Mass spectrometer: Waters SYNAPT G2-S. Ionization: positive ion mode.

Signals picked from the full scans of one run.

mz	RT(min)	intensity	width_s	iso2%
69.034	4.43	4.3e2	2	-
148.014	4.43	3.5e2	2	-
230.053	4.48	6.5e2	4	-
165.022	4.50	4.5e2	3	-
69.034	4.51	4.4e2	4	-
148.013	4.51	4.1e2	2	-
407.219	4.56	3.6e2	1	-
230.052	4.59	5.1e2	6	-
165.022	4.64	5.5e2	1	-
367.191	4.64	3.6e2	5	-
408.218	4.65	3.7e2	1	-
231.636	4.69	3.7e2	5	-
148.014	4.71	4.4e2	1	-
69.034	4.75	4.3e2	4	-
148.012	4.77	4.9e2	4	-
279.095	4.78	3.7e2	2	-
423.217	4.79	3.7e2	2	-
230.053	4.79	4.2e2	4	-
230.054	4.87	3.7e2	3	-
69.034	4.88	4.6e2	7	-
408.221	4.89	4.0e2	2	-
148.013	4.96	4.2e2	4	-
165.022	4.98	4.4e2	4	-
423.217	4.99	4.3e2	4	-
230.051	4.99	4.8e2	3	-
408.224	5.06	4.3e2	3	-
230.056	5.07	3.7e2	1	-
407.221	5.12	6.1e2	6	-
165.023	5.15	4.3e2	4	-
231.635	5.17	3.7e2	1	-
161.027	5.18	6.3e2	24	-
237.635	5.20	3.9e2	1	-
408.220	5.21	6.2e2	9	-
423.217	5.22	5.9e2	9	-
148.013	5.22	4.8e2	3	-
279.094	5.27	5.8e2	3	-
69.034	5.32	5.6e2	7	-
148.014	5.33	5.4e2	3	-
230.053	5.34	5.3e2	2	-
149.008	5.37	3.8e2	1	-
